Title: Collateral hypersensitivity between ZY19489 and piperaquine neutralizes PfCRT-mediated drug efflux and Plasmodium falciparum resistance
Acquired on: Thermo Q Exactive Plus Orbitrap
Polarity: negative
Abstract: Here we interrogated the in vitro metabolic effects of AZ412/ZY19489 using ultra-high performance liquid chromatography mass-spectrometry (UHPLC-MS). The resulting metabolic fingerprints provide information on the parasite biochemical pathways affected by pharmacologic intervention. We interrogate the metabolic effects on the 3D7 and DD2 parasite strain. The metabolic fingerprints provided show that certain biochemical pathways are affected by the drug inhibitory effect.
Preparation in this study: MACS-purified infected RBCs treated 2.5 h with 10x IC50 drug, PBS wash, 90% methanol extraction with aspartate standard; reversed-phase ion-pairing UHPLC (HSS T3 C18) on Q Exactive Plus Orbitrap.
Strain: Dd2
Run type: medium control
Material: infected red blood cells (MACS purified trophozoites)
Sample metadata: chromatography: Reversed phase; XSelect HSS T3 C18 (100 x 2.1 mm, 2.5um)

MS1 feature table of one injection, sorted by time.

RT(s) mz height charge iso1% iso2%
5 87.044 1.3e5 - - -
49 187.010 4.4e5 1 7 12
49 202.026 2.3e5 1 15 7
49 172.994 8.3e4 - - -
49 229.057 6.9e4 - - -
49 188.011 6.3e4 - - -
49 300.127 8.2e4 - - -
50 269.013 7.9e4 - - -
52 283.028 3.0e5 1 8 16
52 299.006 7.2e4 - - -
55 141.014 1.4e5 - - -
55 141.006 9.5e4 - - -
60 141.004 1.3e5 - - -
60 141.028 8.3e4 - - -
62 308.208 5.3e5 - - -
63 141.014 2.1e5 - - -
63 141.004 2.0e5 - - -
64 141.029 1.9e5 - - -
64 309.211 9.4e4 - - -
64 140.999 8.3e4 - - -
64 248.187 1.9e5 - - -
65 340.198 1.5e5 - - -
67 141.034 8.1e4 - - -
68 141.029 2.2e5 - - -
71 156.991 4.7e5 - - -
71 141.030 2.2e5 - - -
71 783.026 1.1e5 - - -
71 797.544 1.2e5 - - -
71 756.542 1.1e5 - - -
71 387.016 6.5e4 - - -
73 537.017 4.1e5 - - -
73 701.023 2.4e5 - - -
73 415.058 1.8e5 - - -
73 732.016 1.2e5 - - -
73 374.006 1.1e5 - - -
73 661.067 1.0e5 - - -
73 305.014 9.5e4 - - -
73 743.070 8.1e4 - - -
73 473.110 7.9e4 - - -
73 374.014 7.6e4 - - -
73 140.778 7.6e4 - - -
73 391.108 1.1e5 - - -
73 674.038 9.5e4 - - -
74 223.015 8.3e4 - - -
74 497.060 1.4e5 - - -
74 650.013 1.2e5 - - -
75 756.041 2.6e5 - - -
75 764.027 1.2e5 - - -
75 723.026 7.9e4 1 26 -
75 715.540 7.0e4 - - -
75 141.005 2.3e5 - - -
76 222.996 7.9e4 - - -
77 619.020 2.7e5 1 17 -
77 292.003 1.4e5 - - -
77 388.985 6.6e4 - - -
77 552.990 6.5e4 - - -
77 731.013 5.6e5 - - -
77 716.042 5.2e5 1 26 -
77 455.014 4.3e5 1 15 -
77 238.994 3.8e5 - - -
77 798.045 2.8e5 1 26 -
77 309.104 1.1e5 - - -
78 201.025 5.8e5 1 14 16
78 283.029 5.6e5 1 10 13
78 151.061 4.2e5 - - -
78 365.032 4.0e5 1 12 18
78 171.027 3.8e5 - - -
78 157.012 3.3e5 - - -
78 251.051 3.3e5 - - -
78 145.098 2.6e5 - - -
78 333.054 2.5e5 - - -
78 227.101 2.3e5 - - -
78 210.000 1.6e5 - - -
78 119.035 1.6e5 - - -
78 155.032 1.3e5 - - -
78 529.038 1.2e5 - - -
78 579.064 1.1e5 - - -
78 335.034 9.6e4 - - -
78 425.005 9.2e4 - - -
78 664.983 7.3e4 - - -
78 435.087 6.7e4 - - -
78 671.014 6.6e4 - - -
78 417.037 6.3e4 - - -
78 583.120 5.8e5 1 18 -
78 89.024 5.8e5 - - -
78 295.052 5.8e5 1 9 -
78 268.041 5.2e5 - - -
78 236.065 5.0e5 1 8 -
78 181.072 4.6e5 - - -
78 665.123 4.3e5 1 22 -
78 447.035 4.2e5 1 16 13
78 156.028 3.9e5 - - -
78 377.056 3.8e5 1 14 -
78 747.126 3.5e5 1 26 -
78 432.047 2.9e5 - - -
78 541.061 2.6e5 - - -
78 514.050 2.5e5 - - -
78 121.051 2.0e5 - - -
78 105.019 1.8e5 - - -
78 320.034 1.8e5 - - -
78 343.002 1.7e5 - - -
78 623.065 1.6e5 - - -
78 596.054 1.5e5 - - -
78 101.024 1.3e5 - - -
78 241.092 1.3e5 - - -
78 402.037 1.3e5 - - -
78 238.031 1.2e5 - - -
78 705.068 1.2e5 - - -
78 678.057 1.1e5 - - -
78 681.098 1.0e5 - - -
78 318.068 9.9e4 - - -
78 285.263 9.7e4 - - -
78 787.072 9.4e4 - - -
78 242.176 8.1e4 - - -
78 202.016 7.9e4 - - -
78 174.101 7.9e4 - - -
78 271.081 7.8e4 - - -
78 566.043 7.8e4 - - -
78 517.090 7.6e4 - - -
78 484.040 7.5e4 - - -
78 507.008 7.4e4 - - -
78 611.041 7.3e4 - - -
78 353.085 7.1e4 - - -
78 172.023 7.0e4 - - -
78 760.060 6.9e4 - - -
78 763.100 6.8e4 - - -
78 405.098 6.7e4 - - -
78 323.095 6.7e4 - - -
78 599.094 6.7e4 - - -
78 345.276 6.3e4 - - -
79 350.045 4.1e5 1 11 -
79 131.083 3.4e5 - - -
79 459.059 3.3e5 1 11 -
79 692.072 7.5e4 - - -
79 400.071 7.3e4 - - -
79 627.018 6.8e4 - - -
80 458.063 1.2e5 - - -
80 129.092 1.0e5 - - -
80 540.066 9.2e4 - - -
80 369.198 8.8e4 - - -
80 610.070 8.4e4 - - -
80 238.145 7.8e4 - - -
80 622.070 7.5e4 - - -
80 391.071 7.2e4 - - -
80 165.078 5.0e5 - - -
80 228.160 3.3e5 - - -
80 260.998 2.8e5 - - -
80 246.171 2.1e5 - - -
80 306.192 1.9e5 - - -
80 114.020 1.4e5 - - -
80 463.013 1.4e5 - - -
80 128.035 1.3e5 - - -
80 528.066 1.2e5 - - -
80 327.140 1.2e5 - - -
80 309.068 1.2e5 - - -
80 300.129 1.1e5 - - -
80 399.323 9.0e4 - - -
80 545.015 8.4e4 - - -
80 115.076 7.9e4 - - -
80 183.102 7.2e4 - - -
81 282.057 5.5e5 1 8 -
81 217.003 4.7e5 - - -
81 364.060 3.9e5 1 10 -
81 227.065 3.4e5 - - -
81 294.057 3.2e5 1 11 16
81 245.075 2.8e5 - - -
81 446.063 2.5e5 - - -
81 299.006 2.4e5 - - -
81 376.060 2.1e5 - - -
81 113.036 2.1e5 - - -
81 272.086 2.0e5 - - -
81 298.114 1.8e5 - - -
81 381.010 1.8e5 - - -
81 258.071 1.6e5 - - -
81 314.145 1.2e5 - - -
81 284.099 1.1e5 - - -
81 270.244 1.1e5 - - -
81 231.060 9.9e4 - - -
81 214.145 9.6e4 - - -
81 257.075 9.1e4 - - -
81 144.078 7.1e4 - - -
81 136.077 7.0e4 - - -
81 285.082 6.8e4 - - -
81 310.114 6.6e4 - - -
81 326.145 6.2e4 - - -
81 259.091 2.1e5 - - -
81 271.091 1.1e5 - - -
81 284.086 7.7e4 - - -
83 246.042 4.7e5 1 7 5
84 328.045 1.7e5 - - -
84 410.048 9.2e4 - - -
84 132.066 6.7e4 - - -
84 86.061 8.1e4 - - -
84 330.229 7.1e4 - - -
85 281.180 8.3e4 - - -
85 255.096 7.5e4 - - -
86 606.075 7.9e4 - - -
86 290.197 7.7e4 - - -
87 280.176 6.0e5 - - -
87 360.065 4.9e5 1 11 -
